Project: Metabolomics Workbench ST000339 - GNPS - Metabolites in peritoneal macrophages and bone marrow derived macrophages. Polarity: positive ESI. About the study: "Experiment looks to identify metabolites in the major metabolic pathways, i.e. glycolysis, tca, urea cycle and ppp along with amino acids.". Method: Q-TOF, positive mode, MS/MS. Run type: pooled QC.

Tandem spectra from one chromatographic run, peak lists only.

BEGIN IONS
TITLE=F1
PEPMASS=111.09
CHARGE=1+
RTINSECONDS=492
45.85 33
56.00 33
56.74 33
64.03 38
70.10 31
70.47 45
71.47 100
75.60 34
78.45 42
87.52 39
END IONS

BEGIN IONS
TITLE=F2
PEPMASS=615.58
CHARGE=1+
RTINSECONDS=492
44.92 8
44.93 7
55.97 6
89.06 36
89.09 10
108.14 8
110.10 25
117.40 6
229.12 6
304.59 7
403.18 6
498.95 11
522.86 6
524.73 6
586.24 7
593.49 21
593.54 9
615.58 100
END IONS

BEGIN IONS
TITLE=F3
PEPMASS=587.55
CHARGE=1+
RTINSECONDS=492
43.68 6
151.29 8
165.17 6
177.94 10
212.57 6
215.33 11
232.33 6
243.63 7
267.17 9
291.24 7
293.26 9
293.29 6
392.89 8
394.39 7
470.71 7
522.81 6
537.33 6
587.54 100
END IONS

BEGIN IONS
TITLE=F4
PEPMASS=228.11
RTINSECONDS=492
68.05 34
68.15 6
77.04 13
106.07 15
178.54 100
178.63 15
178.69 7
END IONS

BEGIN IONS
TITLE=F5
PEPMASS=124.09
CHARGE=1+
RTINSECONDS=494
42.03 100
46.78 12
49.17 16
64.45 11
90.96 13
96.89 15
97.29 11
99.05 14
END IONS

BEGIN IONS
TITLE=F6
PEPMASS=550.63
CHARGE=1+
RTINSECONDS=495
45.83 5
58.78 5
109.37 4
118.63 4
126.32 5
135.76 4
183.38 4
194.91 4
194.99 4
259.74 4
298.35 20
315.96 6
367.60 5
375.81 6
415.41 5
443.93 4
550.63 100
550.79 6
END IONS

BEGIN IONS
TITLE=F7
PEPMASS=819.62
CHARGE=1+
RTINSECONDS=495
91.03 7
124.77 10
187.59 13
240.75 8
310.03 7
353.85 6
422.27 7
429.25 8
459.83 7
541.25 17
587.89 7
633.04 6
658.82 7
690.84 7
709.00 6
741.27 6
819.61 100
819.75 7
END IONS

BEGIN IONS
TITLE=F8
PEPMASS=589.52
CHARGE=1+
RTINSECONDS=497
103.16 5
123.10 5
123.44 4
131.10 6
161.46 4
190.00 6
199.32 4
224.34 5
225.82 5
259.09 4
346.12 6
372.81 6
401.83 5
420.49 5
456.33 5
542.77 6
572.65 4
589.52 100
END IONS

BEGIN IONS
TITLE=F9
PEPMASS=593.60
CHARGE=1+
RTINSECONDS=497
49.83 14
61.14 12
148.98 13
168.09 15
186.24 16
189.61 12
197.50 81
254.40 29
309.34 21
310.31 100
313.05 12
319.28 13
327.33 85
427.09 28
496.20 13
508.94 15
531.48 24
593.70 13
END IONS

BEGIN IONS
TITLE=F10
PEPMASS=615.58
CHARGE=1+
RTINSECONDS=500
47.21 6
62.24 6
74.42 7
85.29 6
89.06 11
101.11 7
258.37 6
293.46 6
325.82 6
358.18 6
409.42 7
507.11 6
573.36 7
586.36 10
587.19 7
587.77 6
615.46 14
615.59 100
END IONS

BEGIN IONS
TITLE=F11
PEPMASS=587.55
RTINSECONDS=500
99.69 11
133.08 31
138.44 9
193.05 14
193.67 9
208.44 10
242.57 9
263.41 25
309.31 29
309.34 16
317.62 16
360.29 10
374.68 11
455.44 9
501.51 9
507.47 19
542.87 9
587.54 100
END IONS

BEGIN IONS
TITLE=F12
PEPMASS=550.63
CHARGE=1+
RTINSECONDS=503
55.05 17
85.70 4
108.04 6
129.42 4
133.09 6
134.46 4
145.17 4
207.40 4
261.26 4
285.76 4
298.37 11
337.85 4
347.42 10
353.24 4
374.17 4
391.90 5
397.33 4
550.62 100
END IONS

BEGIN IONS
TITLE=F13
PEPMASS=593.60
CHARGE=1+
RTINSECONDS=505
43.28 13
44.62 15
44.64 12
48.32 13
91.07 41
105.39 12
154.42 37
167.76 13
256.56 16
268.91 16
309.32 66
310.30 100
310.48 20
391.03 13
485.90 41
505.08 14
573.71 13
593.40 72
END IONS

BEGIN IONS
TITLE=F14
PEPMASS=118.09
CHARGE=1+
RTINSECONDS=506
42.03 28
42.04 12
52.02 32
53.72 13
56.05 18
58.07 100
58.17 20
59.93 11
77.67 11
81.89 12
82.14 13
83.36 12
91.59 12
92.18 13
112.11 11
END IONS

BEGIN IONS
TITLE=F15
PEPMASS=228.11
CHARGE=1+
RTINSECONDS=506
42.47 6
44.07 5
63.87 5
83.00 12
106.06 100
106.12 6
106.20 5
119.60 6
125.34 6
143.64 5
144.38 5
144.57 4
150.79 5
166.41 6
184.56 5
186.07 8
193.66 13
195.13 5
END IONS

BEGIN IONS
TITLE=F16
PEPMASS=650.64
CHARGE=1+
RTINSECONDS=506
67.94 8
107.09 20
107.11 15
201.16 25
264.27 100
264.35 15
264.39 8
309.70 10
309.73 9
310.82 15
386.17 11
400.31 8
429.15 13
469.02 8
473.45 8
508.96 8
606.59 8
632.62 12
END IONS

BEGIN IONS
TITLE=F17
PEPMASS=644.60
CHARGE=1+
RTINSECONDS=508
40.17 17
120.53 24
154.98 10
177.11 12
196.29 30
203.85 10
278.74 11
315.55 11
339.97 13
340.31 11
432.84 34
445.13 22
560.39 15
588.18 10
592.35 11
644.60 100
644.67 29
644.83 16
END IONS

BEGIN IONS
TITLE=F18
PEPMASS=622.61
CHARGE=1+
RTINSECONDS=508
62.06 100
62.08 16
83.89 16
89.07 19
145.01 20
189.19 17
207.25 16
215.86 16
218.80 17
218.97 27
230.30 19
241.42 16
249.68 19
283.28 36
310.33 65
328.31 39
338.35 20
366.37 23
END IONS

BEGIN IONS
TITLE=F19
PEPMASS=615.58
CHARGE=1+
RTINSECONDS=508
89.05 7
92.72 6
133.08 9
148.18 6
179.49 6
216.92 17
216.95 6
253.62 6
267.65 6
416.01 6
439.38 11
450.58 7
486.30 6
531.52 14
531.58 8
562.65 6
615.58 100
615.96 32
END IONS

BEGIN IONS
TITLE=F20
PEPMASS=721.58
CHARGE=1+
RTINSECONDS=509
50.71 3
59.06 14
59.09 3
77.61 4
174.43 3
187.85 3
255.59 3
317.13 3
347.30 5
397.27 38
397.39 3
476.35 3
642.00 3
721.40 5
721.57 100
721.73 9
721.84 3
721.91 3
END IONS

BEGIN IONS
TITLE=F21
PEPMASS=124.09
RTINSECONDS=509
40.66 68
60.40 88
66.80 82
82.53 100
85.93 81
94.46 88
96.94 75
97.06 64
102.54 67
END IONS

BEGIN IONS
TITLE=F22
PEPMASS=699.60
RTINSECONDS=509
57.07 45
69.07 11
71.08 30
71.44 11
73.03 27
73.05 10
83.09 25
85.10 20
103.23 9
105.00 100
111.11 23
113.13 17
125.14 19
310.06 12
429.30 19
429.39 11
549.07 27
699.61 18
END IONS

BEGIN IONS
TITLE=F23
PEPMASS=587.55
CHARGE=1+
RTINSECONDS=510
45.30 14
48.33 13
66.39 15
70.35 17
113.47 15
143.55 28
175.35 15
180.33 14
247.61 22
249.93 13
255.88 18
338.29 15
369.78 19
374.96 13
375.11 13
387.41 14
423.84 34
587.54 100
END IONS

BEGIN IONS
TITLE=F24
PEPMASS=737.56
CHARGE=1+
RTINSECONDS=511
90.62 5
111.14 7
129.39 5
139.20 4
177.48 4
197.08 5
226.51 5
247.92 5
264.96 5
307.24 12
370.80 4
401.44 5
445.87 4
483.34 5
553.61 5
588.87 5
633.03 5
737.55 100
END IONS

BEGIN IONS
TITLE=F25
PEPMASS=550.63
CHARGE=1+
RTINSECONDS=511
74.85 4
89.06 19
107.10 4
128.72 4
157.78 4
238.69 4
263.62 4
266.12 4
268.12 5
284.70 4
290.77 4
344.98 4
389.76 5
531.17 4
532.43 4
550.37 14
550.44 10
550.63 100
END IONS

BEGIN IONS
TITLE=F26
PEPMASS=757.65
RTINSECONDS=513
59.06 100
59.08 30
60.06 36
60.09 13
75.70 21
85.07 11
143.96 10
169.11 11
245.15 16
305.55 11
306.02 10
359.89 31
363.35 12
381.66 12
382.71 30
412.59 11
484.39 19
628.61 10
END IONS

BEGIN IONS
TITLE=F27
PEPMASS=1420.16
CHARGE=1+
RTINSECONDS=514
69.21 8
109.30 8
123.32 15
166.76 9
378.09 7
437.29 8
496.19 7
721.57 100
721.67 15
721.90 10
721.97 7
722.57 8
724.36 11
785.92 15
872.17 7
936.30 8
941.26 7
1011.02 8
END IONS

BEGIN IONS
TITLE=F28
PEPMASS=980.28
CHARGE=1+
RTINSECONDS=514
221.08 51
221.12 22
281.05 29
292.21 17
341.01 22
341.04 26
355.07 41
415.03 31
415.07 18
429.09 83
430.56 21
489.06 53
489.11 24
503.11 53
843.25 33
980.00 32
980.26 100
980.35 24
END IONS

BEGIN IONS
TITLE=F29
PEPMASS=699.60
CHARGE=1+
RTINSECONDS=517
57.07 26
60.53 44
60.55 22
71.08 43
83.09 43
105.00 100
113.13 21
123.01 16
139.15 24
145.00 18
155.18 21
155.20 16
195.03 50
195.07 14
312.29 21
367.16 21
429.31 54
603.32 18
END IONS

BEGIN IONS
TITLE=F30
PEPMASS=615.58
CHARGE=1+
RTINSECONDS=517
41.02 9
80.95 9
110.67 12
128.36 10
147.68 9
181.80 16
263.15 15
265.17 10
300.05 29
330.12 9
350.91 8
360.27 8
433.09 8
534.71 7
558.50 7
615.40 20
615.57 100
615.69 10
END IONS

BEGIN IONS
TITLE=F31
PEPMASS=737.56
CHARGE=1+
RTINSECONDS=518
43.95 44
46.37 14
56.17 11
77.43 12
102.22 13
176.51 15
201.77 14
249.93 11
307.26 11
323.19 12
380.03 14
400.10 14
441.20 28
441.26 11
453.28 17
505.97 12
616.55 13
737.55 100
END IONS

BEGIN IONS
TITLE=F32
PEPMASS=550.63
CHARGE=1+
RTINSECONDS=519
45.03 14
46.97 10
90.98 22
91.03 7
217.22 14
220.92 14
241.00 7
264.61 7
298.37 9
308.99 7
386.57 11
424.35 12
536.01 8
550.51 9
550.63 100
550.74 9
550.80 12
550.91 9
END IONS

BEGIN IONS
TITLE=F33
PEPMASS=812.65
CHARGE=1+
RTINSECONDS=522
81.07 29
97.10 13
121.10 15
137.13 12
149.13 22
161.13 11
177.16 10
197.08 100
205.19 14
211.10 12
217.19 15
219.10 10
237.11 10
257.23 17
275.12 12
301.30 16
331.20 15
812.64 10
END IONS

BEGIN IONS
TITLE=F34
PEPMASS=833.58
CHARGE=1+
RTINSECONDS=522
49.79 9
73.83 8
113.75 11
190.19 8
211.40 9
214.44 8
223.55 8
267.72 8
291.21 9
329.16 10
421.73 9
472.56 20
485.97 10
551.02 8
813.41 8
826.40 11
833.58 100
833.70 14
END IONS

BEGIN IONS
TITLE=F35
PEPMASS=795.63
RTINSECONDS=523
93.07 13
123.11 9
137.13 11
149.14 9
177.16 9
189.17 16
192.97 13
197.08 100
223.09 11
257.22 21
309.43 9
335.22 9
337.29 18
423.42 18
453.31 14
777.63 27
777.69 19
795.63 25
END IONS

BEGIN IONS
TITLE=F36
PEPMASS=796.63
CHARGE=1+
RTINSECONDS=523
110.10 17
110.13 22
126.04 42
133.10 33
134.08 27
168.28 14
197.08 78
197.12 21
198.08 27
238.10 34
333.21 21
340.21 12
452.45 12
480.50 11
490.40 18
523.44 17
780.85 13
796.64 100
END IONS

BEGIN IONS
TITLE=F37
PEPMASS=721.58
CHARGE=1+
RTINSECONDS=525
109.29 6
109.71 6
152.21 4
254.73 6
259.27 8
266.45 6
333.95 6
347.28 10
359.30 7
364.99 5
397.27 39
398.29 11
513.76 7
519.47 5
535.93 4
545.71 6
721.58 100
721.77 8
END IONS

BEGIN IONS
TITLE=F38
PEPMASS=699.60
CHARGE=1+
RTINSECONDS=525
85.10 38
92.16 14
105.00 100
105.03 23
111.11 19
113.13 57
123.01 42
129.59 12
171.11 13
212.81 10
245.17 22
357.28 16
429.30 28
615.47 11
642.45 13
655.58 20
673.52 15
699.58 46
END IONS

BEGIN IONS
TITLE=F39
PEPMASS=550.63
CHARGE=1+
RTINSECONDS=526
46.06 6
52.12 4
144.65 4
180.88 6
184.13 4
246.43 5
282.20 5
357.50 10
369.44 5
419.53 5
438.84 4
482.96 5
485.79 4
506.95 5
550.63 100
550.74 12
550.83 5
550.95 5
END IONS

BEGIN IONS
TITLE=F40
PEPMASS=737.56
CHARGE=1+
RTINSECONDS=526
43.73 10
56.48 12
59.06 44
123.45 20
195.81 14
207.89 10
308.31 14
376.91 14
446.19 20
459.36 16
491.43 14
643.54 11
690.75 11
727.54 11
729.15 10
732.47 38
737.56 100
737.70 10
END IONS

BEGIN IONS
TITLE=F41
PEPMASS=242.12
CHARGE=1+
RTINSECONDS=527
43.76 13
52.01 12
63.93 12
74.18 11
75.42 13
76.78 29
77.04 100
77.06 33
106.06 74
106.09 12
111.47 12
115.53 14
115.67 26
115.69 14
119.61 13
124.12 13
164.04 18
225.16 12
END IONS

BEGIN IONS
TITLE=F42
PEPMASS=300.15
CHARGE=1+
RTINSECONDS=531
46.70 9
46.75 10
47.32 9
49.66 10
93.06 42
94.63 9
97.04 9
106.06 100
106.11 13
169.82 9
180.03 15
230.06 13
234.06 11
264.11 23
270.09 15
272.74 10
278.64 16
294.54 11
END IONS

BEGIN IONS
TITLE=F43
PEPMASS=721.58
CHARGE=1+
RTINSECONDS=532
59.06 22
101.06 5
121.33 5
134.00 6
143.46 6
191.32 20
265.17 7
278.90 13
331.87 5
397.28 68
400.60 4
478.14 5
693.07 7
721.37 6
721.57 100
721.69 9
721.84 4
721.97 5
END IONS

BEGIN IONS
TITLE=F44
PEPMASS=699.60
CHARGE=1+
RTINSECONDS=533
48.02 13
57.07 100
57.10 13
74.35 15
97.11 28
105.00 25
105.03 18
123.01 57
123.04 19
127.15 27
141.16 13
307.01 20
376.93 43
399.97 17
429.30 17
517.91 13
692.22 14
699.60 20
END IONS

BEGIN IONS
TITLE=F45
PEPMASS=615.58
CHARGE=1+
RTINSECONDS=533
53.24 11
79.85 9
122.30 10
130.64 9
157.10 10
157.38 10
179.96 17
186.49 9
243.98 10
296.17 11
299.55 10
303.31 10
342.33 15
344.68 9
598.51 18
615.51 11
615.58 100
615.68 11
END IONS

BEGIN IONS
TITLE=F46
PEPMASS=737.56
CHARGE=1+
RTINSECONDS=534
51.38 14
60.32 17
63.25 13
78.12 15
126.54 14
133.59 15
160.01 14
181.51 17
184.13 24
225.58 14
239.36 18
273.90 13
312.92 14
413.27 33
515.35 14
588.45 14
695.67 13
737.55 100
END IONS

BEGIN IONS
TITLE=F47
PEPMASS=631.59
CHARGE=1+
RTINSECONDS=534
42.76 11
46.10 14
67.83 12
152.16 12
161.85 15
277.81 21
290.96 11
306.68 13
330.93 11
363.38 17
459.95 21
515.39 11
515.48 11
587.58 16
628.50 20
631.60 100
631.76 11
631.81 13
END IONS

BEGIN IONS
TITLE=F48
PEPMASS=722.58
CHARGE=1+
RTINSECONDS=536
80.79 11
105.08 12
148.00 10
172.11 10
209.50 12
224.25 14
339.63 11
348.30 31
397.27 29
398.28 71
398.42 13
447.67 16
510.16 12
510.81 10
540.64 10
609.58 10
722.43 12
722.58 100
END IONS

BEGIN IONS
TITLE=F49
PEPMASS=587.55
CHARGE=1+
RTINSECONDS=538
40.61 21
68.10 11
91.99 8
96.95 14
149.77 8
150.04 11
202.23 8
215.98 9
223.33 10
305.83 8
325.19 13
390.14 9
397.27 9
400.92 21
401.47 11
562.91 9
587.55 100
587.81 9
END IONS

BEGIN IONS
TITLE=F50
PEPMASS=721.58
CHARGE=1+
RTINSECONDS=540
52.67 4
59.06 10
99.21 4
123.95 9
137.12 4
250.19 7
296.90 4
334.85 4
337.79 4
397.19 10
397.27 49
397.36 5
489.28 5
573.45 4
663.46 9
721.58 100
721.76 4
721.83 8
END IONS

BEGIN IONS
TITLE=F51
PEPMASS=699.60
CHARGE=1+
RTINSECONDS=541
43.05 20
48.10 10
71.09 8
73.03 11
81.07 10
83.08 11
85.10 22
97.10 18
105.00 100
105.04 12
138.12 8
143.60 14
174.78 9
194.32 8
199.92 9
239.13 25
429.29 17
699.35 11
END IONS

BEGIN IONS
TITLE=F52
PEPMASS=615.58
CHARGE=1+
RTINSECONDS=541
60.22 25
63.49 9
71.30 11
90.74 23
107.13 10
160.98 10
191.72 10
214.52 12
298.84 11
307.32 9
344.76 16
374.38 9
445.10 9
476.35 9
568.36 19
613.58 10
615.39 12
615.58 100
END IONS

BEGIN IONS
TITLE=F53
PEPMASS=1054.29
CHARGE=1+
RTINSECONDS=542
73.04 46
124.61 21
196.48 23
221.08 43
221.11 27
222.08 32
265.03 55
281.04 84
295.10 29
331.45 19
355.06 100
355.38 46
415.03 59
429.09 26
503.10 88
578.75 23
1054.02 22
1054.30 29
END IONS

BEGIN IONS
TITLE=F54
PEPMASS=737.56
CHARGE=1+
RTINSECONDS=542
91.46 13
137.08 15
148.65 13
175.86 17
177.60 32
196.79 13
218.92 16
222.64 18
274.70 13
302.97 15
314.60 18
527.17 13
550.27 14
565.36 16
682.61 30
695.14 19
713.86 13
737.53 100
END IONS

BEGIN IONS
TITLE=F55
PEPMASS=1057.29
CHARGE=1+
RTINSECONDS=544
134.79 28
209.03 36
221.08 45
222.08 27
223.09 41
228.19 26
281.05 57
282.05 51
282.76 21
283.05 41
295.13 27
355.07 100
356.06 92
357.06 33
371.11 30
429.14 18
503.10 20
504.12 41
END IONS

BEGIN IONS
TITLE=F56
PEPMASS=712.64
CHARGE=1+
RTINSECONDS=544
79.81 10
161.87 10
186.92 10
324.45 22
344.00 10
357.13 23
429.68 12
439.38 33
467.41 37
467.47 10
495.44 100
495.49 16
523.45 28
523.88 10
540.15 30
577.19 10
586.04 12
622.14 14
END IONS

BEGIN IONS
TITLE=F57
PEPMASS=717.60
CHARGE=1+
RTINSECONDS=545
51.47 14
60.43 16
61.04 13
81.73 17
106.01 13
158.09 43
195.42 13
231.44 14
244.58 17
252.65 12
259.00 13
270.72 12
338.69 16
433.93 14
517.41 29
615.04 17
717.26 30
717.60 100
END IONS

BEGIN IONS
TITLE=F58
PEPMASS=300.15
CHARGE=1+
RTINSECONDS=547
93.05 25
93.09 7
95.62 7
106.06 100
108.08 27
109.97 9
122.32 6
139.31 6
158.18 7
176.76 7
204.58 7
222.70 6
233.16 12
261.39 6
262.07 7
263.56 6
270.10 19
300.14 16
END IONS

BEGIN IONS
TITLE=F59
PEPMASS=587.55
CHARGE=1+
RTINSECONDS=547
67.31 12
83.88 15
87.30 13
91.97 14
96.99 17
117.13 32
127.44 12
175.68 11
195.69 12
224.30 11
276.81 14
385.87 12
394.87 11
575.04 18
584.86 11
587.54 100
587.63 21
587.76 12
END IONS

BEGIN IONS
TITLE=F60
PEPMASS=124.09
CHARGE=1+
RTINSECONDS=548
42.03 100
48.37 7
55.51 8
61.37 8
63.21 7
69.37 8
74.99 7
86.69 7
91.43 7
96.32 11
106.31 7
109.23 8
113.15 10
END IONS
